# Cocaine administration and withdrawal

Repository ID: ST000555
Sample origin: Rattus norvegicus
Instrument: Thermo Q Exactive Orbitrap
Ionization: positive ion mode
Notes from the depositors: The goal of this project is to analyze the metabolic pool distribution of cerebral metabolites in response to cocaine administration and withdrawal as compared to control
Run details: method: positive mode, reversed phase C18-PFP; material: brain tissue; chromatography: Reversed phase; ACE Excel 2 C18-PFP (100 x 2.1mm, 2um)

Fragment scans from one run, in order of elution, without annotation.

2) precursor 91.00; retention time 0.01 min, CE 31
mz_array <- c(72.08, 73.16)
intensity_array <- c(0.09, 1.00)

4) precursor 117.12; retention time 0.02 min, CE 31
mz_array <- c(59.18, 70.14, 75.22, 85.14, 99.09)
intensity_array <- c(1.00, 0.30, 0.04, 0.04, 0.16)

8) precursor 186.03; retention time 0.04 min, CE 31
mz_array <- c(95.13, 110.20, 120.11, 139.14, 143.11, 157.09, 167.06, 168.25, 169.13, 170.01)
intensity_array <- c(0.11, 0.27, 0.15, 0.16, 0.17, 0.14, 0.64, 0.23, 0.44, 1.00)

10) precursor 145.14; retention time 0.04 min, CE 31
mz_array <- c(85.13, 86.14, 101.99, 103.18, 127.10)
intensity_array <- c(1.00, 0.06, 0.05, 0.06, 0.46)

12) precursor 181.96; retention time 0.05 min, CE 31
mz_array <- c(105.01, 133.14, 134.16, 135.15, 136.20, 163.31, 164.01)
intensity_array <- c(0.06, 0.52, 1.00, 0.46, 0.09, 0.18, 0.31)

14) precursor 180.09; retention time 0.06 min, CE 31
mz_array <- c(132.32, 133.16, 134.15, 135.13, 147.06, 151.05, 152.13, 161.07, 161.96, 163.09)
intensity_array <- c(0.07, 0.48, 0.49, 0.16, 0.04, 0.13, 0.07, 0.14, 0.35, 1.00)

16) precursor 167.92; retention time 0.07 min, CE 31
mz_array <- c(107.20, 121.09, 122.14, 123.13, 125.18, 139.07, 140.17, 149.12, 150.01, 151.14)
intensity_array <- c(0.22, 0.35, 0.16, 0.26, 0.17, 0.36, 0.32, 0.71, 1.00, 0.53)

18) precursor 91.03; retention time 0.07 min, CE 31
mz_array <- c(72.10, 73.09)
intensity_array <- c(0.05, 1.00)

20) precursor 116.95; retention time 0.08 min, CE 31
mz_array <- c(59.10, 70.12, 71.17, 75.17, 84.17, 85.15, 88.19, 89.20, 98.03, 99.09)
intensity_array <- c(0.86, 1.00, 0.09, 0.10, 0.06, 0.09, 0.09, 0.06, 0.12, 0.31)

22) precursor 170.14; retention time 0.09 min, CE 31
mz_array <- c(89.18, 109.19, 123.16, 124.11, 127.16, 141.14, 142.12, 151.05, 152.11, 153.08)
intensity_array <- c(0.11, 0.12, 0.18, 0.16, 0.06, 1.00, 0.36, 0.87, 0.60, 0.16)

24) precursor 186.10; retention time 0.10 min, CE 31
mz_array <- c(110.13, 120.12, 123.13, 139.18, 142.98, 157.15, 167.06, 168.22, 169.08, 170.01)
intensity_array <- c(0.28, 0.12, 0.10, 0.18, 0.19, 0.15, 0.55, 0.27, 0.62, 1.00)

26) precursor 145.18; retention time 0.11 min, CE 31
mz_array <- c(85.13, 86.20, 102.08, 103.17, 127.08)
intensity_array <- c(1.00, 0.06, 0.05, 0.06, 0.47)

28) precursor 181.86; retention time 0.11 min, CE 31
mz_array <- c(133.15, 134.14, 135.11, 136.09, 163.08, 163.96)
intensity_array <- c(0.47, 1.00, 0.41, 0.06, 0.16, 0.38)

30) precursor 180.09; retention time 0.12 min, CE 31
mz_array <- c(132.20, 133.11, 134.14, 135.10, 151.12, 152.15, 161.24, 162.05, 163.10)
intensity_array <- c(0.05, 0.41, 0.53, 0.14, 0.11, 0.06, 0.15, 0.32, 1.00)

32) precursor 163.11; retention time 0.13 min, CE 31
mz_array <- c(89.08, 101.15, 107.05, 117.06, 118.01, 119.01, 132.02, 133.93, 145.08, 145.95)
intensity_array <- c(0.30, 0.07, 1.00, 0.09, 0.06, 0.07, 0.20, 0.16, 0.17, 0.30)

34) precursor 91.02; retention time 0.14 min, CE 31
mz_array <- c(72.28, 73.19)
intensity_array <- c(0.15, 1.00)

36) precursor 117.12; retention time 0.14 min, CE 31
mz_array <- c(59.09, 70.11, 71.11, 75.13, 85.12, 99.15)
intensity_array <- c(1.00, 0.38, 0.05, 0.06, 0.06, 0.18)

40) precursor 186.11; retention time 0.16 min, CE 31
mz_array <- c(104.11, 110.11, 120.07, 139.13, 142.90, 157.07, 167.09, 168.25, 169.03, 170.01)
intensity_array <- c(0.11, 0.29, 0.11, 0.15, 0.19, 0.13, 0.50, 0.26, 0.47, 1.00)

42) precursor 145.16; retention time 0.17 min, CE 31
mz_array <- c(85.15, 86.10, 102.00, 103.18, 127.09)
intensity_array <- c(1.00, 0.07, 0.05, 0.06, 0.43)

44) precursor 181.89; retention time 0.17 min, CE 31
mz_array <- c(133.11, 134.12, 135.13, 136.14, 153.08, 163.25, 163.98, 165.13)
intensity_array <- c(0.47, 1.00, 0.43, 0.06, 0.05, 0.16, 0.32, 0.04)

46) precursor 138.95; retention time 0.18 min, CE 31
mz_array <- c(81.12, 83.10, 93.15, 95.12, 121.11)
intensity_array <- c(0.04, 0.09, 0.04, 0.07, 1.00)

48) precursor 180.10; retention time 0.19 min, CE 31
mz_array <- c(105.09, 132.11, 133.11, 134.15, 135.21, 151.04, 152.20, 161.17, 162.04, 163.09)
intensity_array <- c(0.04, 0.04, 0.47, 0.58, 0.21, 0.16, 0.05, 0.12, 0.32, 1.00)

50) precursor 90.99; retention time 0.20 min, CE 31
mz_array <- c(73.08, 75.03)
intensity_array <- c(1.00, 0.05)

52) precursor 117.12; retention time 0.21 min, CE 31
mz_array <- c(59.11, 70.08, 71.21, 75.08, 85.18, 88.06, 89.17, 98.13, 99.16)
intensity_array <- c(1.00, 0.53, 0.06, 0.08, 0.09, 0.04, 0.06, 0.05, 0.21)

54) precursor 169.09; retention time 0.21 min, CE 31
mz_array <- c(107.14, 109.03, 123.13, 140.31, 141.15, 150.24, 151.09, 152.10)
intensity_array <- c(0.07, 0.07, 0.18, 0.06, 0.81, 0.12, 1.00, 0.12)

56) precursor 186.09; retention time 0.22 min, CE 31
mz_array <- c(104.03, 110.15, 120.11, 139.08, 142.99, 157.08, 167.10, 168.22, 169.06, 170.03)
intensity_array <- c(0.12, 0.20, 0.13, 0.16, 0.17, 0.12, 0.48, 0.20, 0.48, 1.00)

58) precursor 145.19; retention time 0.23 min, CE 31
mz_array <- c(85.12, 86.19, 103.10, 127.11)
intensity_array <- c(1.00, 0.07, 0.07, 0.47)

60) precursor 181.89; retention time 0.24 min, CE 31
mz_array <- c(133.17, 134.13, 135.14, 136.09, 163.10, 163.95)
intensity_array <- c(0.46, 1.00, 0.42, 0.06, 0.12, 0.37)

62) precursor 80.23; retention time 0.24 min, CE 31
mz_array <- c(80.18)
intensity_array <- c(1.00)

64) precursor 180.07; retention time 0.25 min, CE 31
mz_array <- c(132.11, 133.16, 134.14, 135.12, 146.96, 151.03, 152.15, 161.05, 161.99, 163.09)
intensity_array <- c(0.06, 0.62, 0.58, 0.16, 0.05, 0.15, 0.09, 0.15, 0.36, 1.00)

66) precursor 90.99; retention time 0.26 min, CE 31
mz_array <- c(72.20, 73.15)
intensity_array <- c(0.08, 1.00)

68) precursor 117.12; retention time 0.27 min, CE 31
mz_array <- c(59.08, 70.09, 71.05, 75.12, 85.16, 98.23, 99.14)
intensity_array <- c(1.00, 0.48, 0.05, 0.07, 0.07, 0.07, 0.21)

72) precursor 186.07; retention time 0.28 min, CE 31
mz_array <- c(104.12, 110.12, 120.05, 139.07, 142.90, 157.06, 167.09, 168.20, 169.05, 169.98)
intensity_array <- c(0.10, 0.29, 0.13, 0.17, 0.16, 0.14, 0.53, 0.25, 0.53, 1.00)

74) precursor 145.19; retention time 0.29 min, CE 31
mz_array <- c(85.13, 86.22, 101.98, 103.08, 127.09)
intensity_array <- c(1.00, 0.07, 0.05, 0.08, 0.48)

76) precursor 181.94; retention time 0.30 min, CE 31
mz_array <- c(105.04, 133.11, 134.13, 135.10, 136.10, 163.32, 163.98, 165.10)
intensity_array <- c(0.07, 0.45, 1.00, 0.40, 0.07, 0.20, 0.36, 0.05)

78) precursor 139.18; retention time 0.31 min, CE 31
mz_array <- c(83.16, 93.21, 95.12, 121.09)
intensity_array <- c(0.09, 0.04, 0.09, 1.00)

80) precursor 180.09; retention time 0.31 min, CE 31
mz_array <- c(105.14, 123.14, 133.11, 134.12, 135.07, 150.95, 152.14, 161.09, 162.01, 163.05)
intensity_array <- c(0.05, 0.04, 0.42, 0.44, 0.15, 0.15, 0.08, 0.10, 0.36, 1.00)

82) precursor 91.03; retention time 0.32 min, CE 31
mz_array <- c(73.10)
intensity_array <- c(1.00)

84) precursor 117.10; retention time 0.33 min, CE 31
mz_array <- c(59.07, 70.11, 71.17, 72.13, 75.18, 85.12, 89.14, 98.34, 99.15, 100.10)
intensity_array <- c(1.00, 0.49, 0.05, 0.05, 0.05, 0.07, 0.06, 0.08, 0.22, 0.04)

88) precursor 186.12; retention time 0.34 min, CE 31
mz_array <- c(104.03, 110.19, 123.13, 139.14, 142.94, 157.12, 167.08, 168.30, 169.12, 170.02)
intensity_array <- c(0.12, 0.25, 0.11, 0.17, 0.17, 0.15, 0.54, 0.32, 0.64, 1.00)

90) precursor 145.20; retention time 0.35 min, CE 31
mz_array <- c(85.10, 86.21, 102.00, 103.11, 127.09)
intensity_array <- c(1.00, 0.06, 0.05, 0.06, 0.44)

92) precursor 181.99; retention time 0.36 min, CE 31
mz_array <- c(105.13, 133.16, 134.14, 135.12, 136.12, 163.21, 163.98, 165.12)
intensity_array <- c(0.08, 0.43, 1.00, 0.44, 0.06, 0.17, 0.44, 0.05)

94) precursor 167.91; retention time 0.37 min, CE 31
mz_array <- c(105.16, 107.14, 121.23, 123.20, 125.16, 139.12, 140.11, 149.21, 150.05, 151.18)
intensity_array <- c(0.13, 0.20, 0.33, 0.24, 0.21, 0.41, 0.41, 0.95, 1.00, 0.52)

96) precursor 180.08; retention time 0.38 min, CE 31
mz_array <- c(105.14, 132.21, 133.10, 134.13, 135.18, 151.01, 152.14, 161.04, 162.05, 163.07)
intensity_array <- c(0.05, 0.04, 0.41, 0.47, 0.16, 0.12, 0.10, 0.15, 0.35, 1.00)

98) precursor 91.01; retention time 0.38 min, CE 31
mz_array <- c(72.55, 73.22)
intensity_array <- c(0.19, 1.00)

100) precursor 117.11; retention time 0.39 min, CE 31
mz_array <- c(59.07, 70.07, 71.15, 75.14, 85.03, 99.07)
intensity_array <- c(1.00, 0.40, 0.05, 0.06, 0.05, 0.18)

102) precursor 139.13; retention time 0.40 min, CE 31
mz_array <- c(83.14, 95.13, 121.11)
intensity_array <- c(0.09, 0.07, 1.00)

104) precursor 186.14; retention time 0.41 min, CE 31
mz_array <- c(104.12, 110.06, 120.06, 123.20, 139.09, 142.98, 167.07, 168.22, 169.04, 169.99)
intensity_array <- c(0.10, 0.23, 0.11, 0.09, 0.11, 0.18, 0.43, 0.18, 0.49, 1.00)

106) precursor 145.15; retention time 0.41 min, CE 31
mz_array <- c(85.12, 86.10, 101.98, 103.11, 127.02)
intensity_array <- c(1.00, 0.06, 0.05, 0.06, 0.46)

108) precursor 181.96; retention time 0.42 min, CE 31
mz_array <- c(105.06, 133.12, 134.11, 135.12, 136.13, 163.21, 163.95, 165.07)
intensity_array <- c(0.08, 0.55, 1.00, 0.49, 0.06, 0.23, 0.53, 0.05)

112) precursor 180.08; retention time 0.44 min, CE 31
mz_array <- c(105.10, 133.10, 134.15, 135.17, 151.14, 152.13, 161.04, 161.97, 163.08)
intensity_array <- c(0.05, 0.45, 0.53, 0.15, 0.18, 0.07, 0.14, 0.42, 1.00)

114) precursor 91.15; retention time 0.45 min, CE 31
mz_array <- c(73.13)
intensity_array <- c(1.00)

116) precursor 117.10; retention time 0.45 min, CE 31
mz_array <- c(59.10, 70.08, 75.06, 99.17)
intensity_array <- c(1.00, 0.28, 0.05, 0.14)

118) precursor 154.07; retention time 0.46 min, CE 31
mz_array <- c(93.15, 95.06, 107.17, 109.12, 121.04, 125.19, 135.34, 135.99)
intensity_array <- c(0.06, 0.12, 0.08, 0.13, 0.06, 0.12, 0.50, 1.00)

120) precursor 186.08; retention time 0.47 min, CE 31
mz_array <- c(104.15, 110.09, 120.01, 123.14, 139.09, 142.88, 167.06, 168.25, 169.10, 170.09)
intensity_array <- c(0.11, 0.27, 0.15, 0.12, 0.15, 0.21, 0.51, 0.22, 0.60, 1.00)

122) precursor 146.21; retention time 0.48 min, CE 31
mz_array <- c(72.13, 75.17, 85.11, 112.15, 129.13)
intensity_array <- c(0.46, 0.26, 0.07, 0.13, 1.00)

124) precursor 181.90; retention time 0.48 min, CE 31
mz_array <- c(133.16, 134.13, 135.10, 136.13, 163.24, 163.95)
intensity_array <- c(0.53, 1.00, 0.42, 0.06, 0.23, 0.54)

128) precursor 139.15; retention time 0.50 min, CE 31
mz_array <- c(81.20, 83.02, 93.18, 95.11, 121.09, 129.72)
intensity_array <- c(0.04, 0.08, 0.04, 0.07, 1.00, 0.96)

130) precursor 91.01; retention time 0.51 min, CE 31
mz_array <- c(62.24, 72.32, 73.18)
intensity_array <- c(0.04, 0.20, 1.00)

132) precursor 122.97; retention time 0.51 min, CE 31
mz_array <- c(57.29, 67.24, 79.07, 81.17, 92.19, 94.09, 95.10, 102.66, 105.12, 123.04)
intensity_array <- c(0.13, 0.08, 0.78, 1.00, 0.05, 0.14, 0.62, 0.11, 0.16, 0.08)

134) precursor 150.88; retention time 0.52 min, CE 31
mz_array <- c(107.16, 123.16, 132.10, 132.97)
intensity_array <- c(0.11, 0.06, 0.06, 1.00)

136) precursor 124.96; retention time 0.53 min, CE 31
mz_array <- c(57.98, 82.03, 83.24, 85.04, 97.15, 98.16, 104.27, 106.28, 107.18, 115.19)
intensity_array <- c(0.07, 0.08, 0.07, 0.43, 0.25, 0.05, 0.07, 0.15, 0.10, 1.00)

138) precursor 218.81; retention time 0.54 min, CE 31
mz_array <- c(200.98, 218.77)
intensity_array <- c(1.00, 0.05)

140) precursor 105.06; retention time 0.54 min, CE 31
mz_array <- c(87.15)
intensity_array <- c(1.00)

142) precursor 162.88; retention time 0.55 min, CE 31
mz_array <- c(107.14, 115.01, 116.02, 117.03, 130.10, 130.96, 133.97, 134.97, 143.98, 145.13)
intensity_array <- c(0.14, 0.08, 1.00, 0.70, 0.06, 0.25, 0.06, 0.08, 0.10, 0.09)

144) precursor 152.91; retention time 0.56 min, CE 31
mz_array <- c(95.10, 107.17, 108.10, 109.10, 121.00, 124.10, 125.16, 134.16, 134.98, 143.65)
intensity_array <- c(0.10, 0.09, 0.13, 0.17, 0.07, 0.10, 0.15, 0.18, 1.00, 0.80)

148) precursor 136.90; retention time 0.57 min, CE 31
mz_array <- c(81.19, 91.29, 93.10, 95.18, 108.02, 109.13, 117.20, 117.98, 119.01)
intensity_array <- c(0.04, 0.04, 0.11, 0.10, 0.24, 0.10, 0.13, 1.00, 0.25)

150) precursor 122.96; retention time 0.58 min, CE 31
mz_array <- c(79.05, 81.15, 95.11, 104.96, 123.05)
intensity_array <- c(0.14, 0.21, 0.10, 1.00, 0.09)

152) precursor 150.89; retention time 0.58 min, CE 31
mz_array <- c(105.88, 107.13, 109.11, 122.11, 123.20, 124.18, 127.10, 132.04, 133.12, 134.23)
intensity_array <- c(0.18, 0.44, 0.24, 0.22, 1.00, 0.15, 0.59, 0.73, 0.65, 0.16)

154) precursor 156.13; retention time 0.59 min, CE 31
mz_array <- c(110.09)
intensity_array <- c(1.00)

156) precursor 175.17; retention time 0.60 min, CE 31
mz_array <- c(60.09, 70.17, 112.14, 114.19, 116.09, 130.11, 157.15, 158.11)
intensity_array <- c(0.47, 0.05, 0.05, 0.04, 0.51, 0.38, 0.79, 1.00)

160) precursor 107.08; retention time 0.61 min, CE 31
mz_array <- c(60.15, 79.24, 106.99)
intensity_array <- c(0.29, 0.25, 1.00)

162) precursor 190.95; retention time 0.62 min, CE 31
mz_array <- c(122.93)
intensity_array <- c(1.00)

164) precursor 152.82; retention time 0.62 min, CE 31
mz_array <- c(84.20, 85.05, 99.17, 109.34, 121.10, 124.20, 125.29, 134.10, 135.08, 135.98)
intensity_array <- c(0.21, 0.12, 0.08, 0.16, 0.13, 0.34, 0.51, 0.60, 1.00, 0.28)

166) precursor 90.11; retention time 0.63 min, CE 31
mz_array <- c(72.06)
intensity_array <- c(1.00)

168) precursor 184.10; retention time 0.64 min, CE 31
mz_array <- c(60.09, 86.12, 87.19, 125.02)
intensity_array <- c(0.13, 1.00, 0.05, 0.27)

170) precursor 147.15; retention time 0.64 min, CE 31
mz_array <- c(130.03)
intensity_array <- c(1.00)

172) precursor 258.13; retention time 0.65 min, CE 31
mz_array <- c(104.14)
intensity_array <- c(1.00)

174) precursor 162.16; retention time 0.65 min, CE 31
mz_array <- c(60.13, 85.07, 102.10, 103.06)
intensity_array <- c(0.84, 0.06, 0.24, 1.00)

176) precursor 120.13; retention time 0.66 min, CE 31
mz_array <- c(74.10, 102.07)
intensity_array <- c(0.86, 1.00)

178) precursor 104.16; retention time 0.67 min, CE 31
mz_array <- c(86.11, 87.16)
intensity_array <- c(0.41, 1.00)

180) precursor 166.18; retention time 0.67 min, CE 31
mz_array <- c(56.21, 74.08, 75.09, 131.12, 147.92, 149.06)
intensity_array <- c(0.07, 0.35, 1.00, 0.07, 0.07, 0.72)

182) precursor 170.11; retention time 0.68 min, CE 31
mz_array <- c(56.13, 72.14, 74.08, 78.07, 79.14, 134.13, 150.99, 152.06, 153.11)
intensity_array <- c(0.06, 0.22, 0.36, 1.00, 0.04, 0.06, 0.09, 0.81, 0.06)

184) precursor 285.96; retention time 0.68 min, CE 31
mz_array <- c(268.02)
intensity_array <- c(1.00)

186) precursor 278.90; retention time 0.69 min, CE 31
mz_array <- c(243.06, 260.96)
intensity_array <- c(0.11, 1.00)

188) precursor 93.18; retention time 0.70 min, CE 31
mz_array <- c(57.14, 75.18)
intensity_array <- c(0.08, 1.00)

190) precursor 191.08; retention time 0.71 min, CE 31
mz_array <- c(75.09, 93.05, 98.99)
intensity_array <- c(0.07, 1.00, 0.11)

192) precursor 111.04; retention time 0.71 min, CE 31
mz_array <- c(55.04, 67.17, 68.11, 69.19, 80.90, 82.08, 83.14, 92.17, 93.19, 94.13)
intensity_array <- c(0.15, 0.09, 0.11, 0.56, 0.32, 0.17, 1.00, 0.07, 0.75, 0.12)

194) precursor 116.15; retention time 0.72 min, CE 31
mz_array <- c(70.09)
intensity_array <- c(1.00)

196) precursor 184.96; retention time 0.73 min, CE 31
mz_array <- c(75.16, 86.17, 93.07)
intensity_array <- c(0.05, 0.08, 1.00)

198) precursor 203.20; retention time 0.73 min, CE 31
mz_array <- c(70.12, 88.12, 115.22, 116.09, 133.20, 158.13, 159.22, 172.15, 185.14)
intensity_array <- c(0.07, 0.38, 0.06, 0.56, 0.05, 1.00, 0.08, 0.11, 0.05)

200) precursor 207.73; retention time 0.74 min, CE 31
mz_array <- c(104.12, 109.06, 133.14, 151.03, 161.31, 162.08, 164.17, 179.00, 189.14, 190.04)
intensity_array <- c(0.20, 0.94, 0.28, 0.31, 0.27, 0.35, 0.25, 0.29, 1.00, 0.67)

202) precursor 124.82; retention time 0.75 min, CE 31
mz_array <- c(68.10, 79.12, 80.23, 81.21, 82.01, 95.15, 96.21, 97.07, 106.02, 107.21)
intensity_array <- c(0.12, 0.16, 0.15, 0.35, 0.14, 0.12, 0.20, 1.00, 0.19, 0.69)

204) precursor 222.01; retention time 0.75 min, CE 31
mz_array <- c(204.04)
intensity_array <- c(1.00)

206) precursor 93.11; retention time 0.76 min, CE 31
mz_array <- c(57.13, 75.22)
intensity_array <- c(0.06, 1.00)

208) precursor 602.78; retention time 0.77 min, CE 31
mz_array <- c(301.37, 324.98, 422.91, 440.92, 485.68, 486.67, 503.94, 504.74, 584.23, 585.01)
intensity_array <- c(0.13, 0.87, 0.21, 0.13, 0.16, 1.00, 0.31, 0.29, 0.08, 0.30)

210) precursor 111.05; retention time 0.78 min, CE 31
mz_array <- c(55.05, 67.20, 68.14, 69.18, 82.12, 83.19, 93.17, 94.12, 101.12, 111.09)
intensity_array <- c(0.14, 0.22, 0.10, 0.62, 0.16, 0.33, 1.00, 0.16, 0.14, 0.10)

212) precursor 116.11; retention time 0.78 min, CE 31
mz_array <- c(70.10)
intensity_array <- c(1.00)

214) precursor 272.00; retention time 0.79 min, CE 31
mz_array <- c(93.07, 254.91)
intensity_array <- c(0.06, 1.00)

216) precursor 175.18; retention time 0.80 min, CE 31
mz_array <- c(112.07, 129.03, 157.07)
intensity_array <- c(1.00, 0.76, 0.24)

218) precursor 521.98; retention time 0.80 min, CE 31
mz_array <- c(324.90, 342.61, 485.87, 486.66, 504.80)
intensity_array <- c(0.69, 0.07, 0.19, 1.00, 0.09)

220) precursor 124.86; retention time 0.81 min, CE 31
mz_array <- c(68.16, 69.09, 79.14, 80.50, 81.23, 83.23, 96.28, 97.16, 106.12, 107.19)
intensity_array <- c(0.24, 0.19, 0.16, 0.09, 0.14, 0.12, 0.14, 0.55, 0.17, 1.00)

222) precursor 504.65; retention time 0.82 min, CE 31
mz_array <- c(162.90, 281.08, 324.84, 342.15, 375.39, 405.98, 411.70, 457.91, 475.59, 486.77)
intensity_array <- c(0.07, 0.09, 1.00, 0.11, 0.12, 0.25, 0.12, 0.08, 0.09, 0.65)

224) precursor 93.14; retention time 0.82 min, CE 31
mz_array <- c(57.15, 75.18)
intensity_array <- c(0.08, 1.00)

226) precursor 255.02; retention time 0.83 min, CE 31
mz_array <- c(123.21)
intensity_array <- c(1.00)

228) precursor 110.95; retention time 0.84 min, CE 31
mz_array <- c(67.08, 68.22, 69.17, 82.39, 83.07, 88.44, 93.15, 96.11, 111.13)
intensity_array <- c(0.15, 0.06, 0.34, 0.11, 0.47, 0.06, 1.00, 0.04, 0.06)

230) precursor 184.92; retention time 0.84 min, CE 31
mz_array <- c(60.16, 86.22, 110.08, 125.10, 138.13, 139.11, 141.09, 156.16, 166.01, 167.01)
intensity_array <- c(0.15, 1.00, 0.17, 0.28, 0.18, 0.13, 0.11, 0.11, 0.37, 0.49)

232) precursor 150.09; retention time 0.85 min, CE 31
mz_array <- c(103.23, 104.19, 107.21, 121.13, 122.25, 123.17, 131.26, 132.04, 133.18, 150.11)
intensity_array <- c(0.21, 0.25, 0.20, 0.34, 0.18, 0.55, 0.68, 0.85, 0.46, 1.00)

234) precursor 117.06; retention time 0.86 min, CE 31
mz_array <- c(70.10, 71.08)
intensity_array <- c(1.00, 0.06)

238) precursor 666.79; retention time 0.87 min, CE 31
mz_array <- c(325.39, 425.52, 462.80, 492.45, 503.63, 535.37, 549.98, 569.03, 576.35, 632.31)
intensity_array <- c(0.36, 0.42, 0.54, 0.52, 0.73, 1.00, 0.67, 0.46, 0.83, 0.67)

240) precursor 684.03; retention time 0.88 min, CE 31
mz_array <- c(324.66, 325.34, 355.07, 428.94, 486.16, 486.94, 502.58, 593.51, 648.65, 667.02)
intensity_array <- c(0.31, 0.09, 0.07, 0.46, 0.56, 1.00, 0.10, 0.15, 0.44, 0.08)

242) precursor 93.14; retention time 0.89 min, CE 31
mz_array <- c(57.14, 75.15)
intensity_array <- c(0.09, 1.00)

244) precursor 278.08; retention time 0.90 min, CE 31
mz_array <- c(260.14)
intensity_array <- c(1.00)

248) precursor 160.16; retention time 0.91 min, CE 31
mz_array <- c(60.13, 83.03, 101.07)
intensity_array <- c(0.69, 0.06, 1.00)

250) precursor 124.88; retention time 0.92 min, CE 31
mz_array <- c(67.99, 69.15, 81.21, 82.16, 83.10, 96.33, 97.09, 106.12, 107.16, 108.10)
intensity_array <- c(0.13, 0.10, 0.10, 0.12, 0.13, 0.08, 0.46, 0.12, 1.00, 0.09)

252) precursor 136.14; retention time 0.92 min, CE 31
mz_array <- c(89.22, 90.26, 93.16, 107.24, 108.07, 109.18, 113.68, 117.98, 119.11, 136.15)
intensity_array <- c(0.70, 0.08, 0.24, 0.64, 0.21, 0.14, 0.13, 0.23, 0.33, 1.00)

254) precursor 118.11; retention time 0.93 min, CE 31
mz_array <- c(72.20)
intensity_array <- c(1.00)

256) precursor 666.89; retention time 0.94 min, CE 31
mz_array <- c(249.08, 324.92, 341.40, 392.12, 486.62, 561.23, 567.85, 628.29, 648.27, 649.30)
intensity_array <- c(0.58, 0.98, 0.47, 0.30, 1.00, 0.33, 0.55, 0.28, 0.44, 0.32)
